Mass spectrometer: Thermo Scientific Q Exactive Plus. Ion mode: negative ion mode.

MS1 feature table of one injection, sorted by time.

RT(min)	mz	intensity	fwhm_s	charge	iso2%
17.12	84.9907	4.3e5	13	-	-
17.12	116.9284	1.9e5	4	-	-
17.12	99.9258	1.6e5	21	-	-
17.12	151.9964	1.2e5	14	-	-
17.12	106.0410	9.2e5	5	1	-
17.14	621.4367	9.9e4	4	1	12
17.15	144.9234	1.1e6	5	-	-
17.17	116.9284	1.8e5	4	-	-
17.17	101.9337	1.4e5	8	-	-
17.20	89.0244	1.1e5	7	-	-
17.20	152.9781	1.1e5	20	-	-
17.20	113.9261	9.8e4	4	-	-
17.20	90.0097	9.5e4	2	-	-
17.21	144.9233	1.1e6	4	-	-
17.21	84.9907	4.4e5	6	-	-
17.21	169.0254	3.8e5	8	-	-
17.21	298.0056	2.2e5	18	-	-
17.21	151.9964	1.3e5	6	-	-
17.21	173.9784	1.0e5	17	1	-
17.23	84.0090	1.1e6	2	-	-
17.23	106.0410	9.5e5	1	1	-
17.24	169.0255	3.3e5	12	-	-
17.24	116.9284	2.0e5	4	-	-
17.25	84.0090	1.1e6	2	-	-
17.26	113.9261	1.2e5	3	-	-
17.28	196.0364	2.0e5	9	1	-
17.30	621.4368	7.0e5	7	1	9
17.30	660.4478	2.6e5	7	1	11
17.32	106.0410	5.3e5	1	-	-
17.32	90.0097	1.2e5	1	-	-
17.32	84.0091	8.2e5	2	-	-
17.32	124.0015	2.5e5	2	-	-
17.32	99.9258	2.2e5	19	-	-
17.34	84.9907	2.9e5	2	-	-
17.37	106.0410	5.3e5	2	-	-
17.38	89.0244	1.1e5	4	-	-
17.39	84.0090	9.5e5	7	-	-
17.40	298.0057	1.9e5	8	1	2
17.42	151.9965	1.6e5	8	-	-
17.44	84.0091	7.1e5	4	-	-
17.44	106.0410	7.0e5	2	1	-
17.44	84.9907	5.1e5	6	-	-
17.44	799.5920	1.4e5	5	1	13
17.44	760.5800	1.3e5	5	1	12
17.50	811.5920	7.5e5	6	1	14
17.50	772.5800	6.4e5	5	1	13
17.50	840.5938	1.0e5	6	1	15
17.55	151.9964	1.4e5	6	-	-
17.55	142.9675	1.2e5	58	-	-
17.57	84.0090	6.6e5	4	-	-
17.57	131.0362	1.1e5	1	-	-
17.57	145.0517	1.0e5	2	-	-
17.58	84.0091	6.9e5	2	-	-
17.58	84.9906	5.3e5	5	-	-
17.58	116.9284	2.8e5	27	-	-
17.58	89.0244	1.1e5	10	-	-
17.59	151.9964	2.0e5	3	-	-
17.59	113.9261	1.4e5	17	-	-
17.63	84.0090	9.1e5	4	-	-
17.63	99.9257	2.6e5	16	1	-
17.66	151.9964	2.3e5	4	-	-
17.67	90.0097	1.5e5	3	-	-
17.68	84.0090	8.7e5	4	-	-
17.71	116.9284	2.6e5	2	-	-
17.71	113.9261	1.4e5	11	-	-
17.72	84.0090	8.3e5	4	-	-
17.74	124.0015	8.4e5	20	-	-
17.74	151.9964	2.5e5	6	-	-
17.75	99.9258	2.5e5	4	1	1
17.76	106.0410	7.6e5	2	-	-
17.76	84.0090	8.0e5	2	-	-
17.76	90.0097	1.3e5	2	-	-
17.78	84.0090	1.0e6	1	-	-
17.78	169.0254	2.6e5	35	-	-
17.78	151.9965	2.6e5	2	-	-
17.78	145.0518	1.0e5	3	-	-
17.81	99.9258	2.8e5	6	-	-
17.81	196.0364	2.5e5	6	-	-
17.81	89.0244	1.3e5	5	-	-
17.85	124.0015	8.1e5	2	-	-
17.85	84.9906	7.4e5	3	-	-
17.85	113.9261	1.5e5	5	-	-
17.86	106.0409	1.1e6	2	-	-
17.86	84.0090	8.8e5	2	-	-
17.89	106.0409	8.7e5	2	1	-
17.89	90.0097	1.2e5	3	-	-
17.91	151.9964	2.7e5	9	-	-
17.91	98.9391	9.4e4	11	-	-
17.92	116.9284	3.0e5	13	-	-
17.97	124.0015	8.4e5	9	-	-
17.99	298.0056	3.1e5	28	1	-
17.99	405.0038	1.7e5	25	1	-
17.99	90.0097	1.2e5	2	-	-
17.99	131.0360	1.2e5	2	-	-
17.99	212.9893	1.1e5	27	1	-
17.99	145.9835	1.1e5	28	-	-
17.99	116.9284	4.0e5	4	-	-
17.99	152.9781	3.3e5	26	-	-
17.99	365.9929	2.1e5	25	1	-
17.99	98.9391	1.5e5	4	-	-
18.00	191.0074	5.4e5	30	-	-
18.01	84.9907	1.1e6	6	-	-
18.01	151.9964	5.2e5	8	1	-
18.01	326.9821	3.6e5	12	1	-
18.01	219.9839	3.5e5	16	1	-
18.01	173.9784	3.3e5	25	1	-
18.01	394.9694	2.5e5	5	-	-
18.01	258.9948	2.3e5	25	1	-
18.01	220.9655	1.9e5	8	-	-
18.01	433.9803	1.3e5	15	1	-
18.01	241.9658	1.1e5	10	1	-
18.01	80.0117	1.1e5	31	-	-
18.02	287.9713	5.6e5	8	-	-
18.02	462.9570	1.6e5	5	-	-
18.02	90.0097	1.6e5	2	-	-
18.02	131.0360	1.3e5	5	-	-
18.02	83.0251	1.2e5	2	-	-
18.02	530.9444	1.1e5	4	-	-
18.03	113.9261	6.9e5	3	-	-
18.03	102.9320	6.8e5	3	-	-
18.03	142.9289	6.7e5	3	-	-
18.03	312.8360	6.4e5	2	-	-
18.03	229.9009	6.2e5	2	-	-
18.03	139.9445	5.8e5	3	-	-
18.03	93.0093	5.5e5	3	-	-
18.03	135.9709	5.4e5	4	-	-
18.03	98.9490	4.4e5	3	-	-
18.03	117.9190	3.8e5	3	-	-
18.03	132.9232	3.2e5	3	-	-
18.03	109.9339	3.0e5	3	-	-
18.03	125.9288	2.9e5	3	-	-
18.03	248.9732	2.6e5	3	-	-
18.03	251.9217	2.4e5	3	-	-
18.03	184.9344	2.3e5	3	-	-
18.03	118.0046	2.2e5	3	-	-
18.03	121.0043	1.7e5	3	-	-
18.03	96.9598	1.6e5	2	-	-
18.03	212.9371	1.5e5	9	-	-
18.03	181.9399	1.3e5	3	-	-
18.03	275.9848	1.2e5	2	-	-
18.03	97.9312	1.1e5	3	-	-
18.04	101.9808	1.1e6	3	-	-
18.04	197.9632	8.5e5	4	-	-
18.04	168.9866	5.8e5	3	-	-
18.04	212.9108	3.0e5	3	-	-
18.04	280.8982	2.6e5	2	-	-
18.04	304.9614	2.4e5	2	-	-
18.04	372.9486	2.3e5	2	-	-
18.04	265.9507	2.1e5	4	-	-
18.04	110.9757	1.6e5	2	-	-
18.04	124.9966	1.2e5	2	-	-
18.04	236.9741	1.0e5	2	-	-
18.05	293.1792	1.0e6	3	1	-
18.05	119.9469	9.0e5	3	-	-
18.05	311.1687	8.4e5	3	1	-
18.05	152.9781	5.4e5	5	-	-
18.05	762.5565	5.2e5	3	1	-
18.05	481.2993	4.7e5	3	1	-
18.05	479.2835	3.6e5	4	1	-
18.05	390.2684	3.1e5	3	-	-
18.05	141.9677	3.1e5	4	-	-
18.05	345.9300	2.5e5	4	-	-
18.05	297.1529	2.3e5	3	-	-
18.05	309.1741	2.3e5	4	-	-
18.05	337.2055	2.3e5	3	-	-
18.05	388.2528	2.2e5	4	-	-
18.05	108.0065	2.1e5	4	-	-
18.05	588.4666	2.1e5	3	-	-
18.05	277.9425	2.0e5	5	-	-
18.05	230.9001	1.9e5	5	-	-
18.05	760.5405	1.8e5	3	1	-
18.05	163.8974	1.7e5	2	-	-
18.05	493.3351	1.7e5	3	-	-
18.05	794.5329	1.6e5	5	1	-
18.05	878.6535	1.6e5	3	1	-
18.05	736.5190	1.5e5	4	1	-
18.05	321.2105	1.4e5	4	-	-
18.05	483.3154	1.4e5	6	1	-
18.05	413.9173	1.3e5	4	-	-
18.05	922.6825	1.3e5	4	1	40
18.05	270.9429	1.3e5	23	-	-
18.05	904.6704	1.3e5	3	-	-
18.05	479.3197	1.2e5	4	-	-
18.05	256.9973	1.1e5	5	-	-
18.05	381.2315	1.1e5	4	-	-
18.05	497.2939	1.1e5	3	-	-
18.05	760.5811	1.0e5	4	-	-
18.05	287.0080	9.4e4	3	-	-
18.06	104.9538	1.1e6	2	-	-
18.06	187.9420	7.3e5	10	-	-
18.06	367.9063	7.3e5	3	-	-
18.06	467.2780	6.9e5	4	1	-
18.06	170.9442	6.2e5	4	-	-
18.06	355.9588	6.0e5	3	-	-
18.06	493.2938	5.6e5	4	1	-
18.06	173.9263	4.5e5	5	-	-
18.06	423.9462	4.4e5	3	-	-
18.06	333.9379	4.3e5	5	-	-
18.06	435.8931	3.9e5	2	-	-
18.06	509.2889	3.4e5	5	-	-
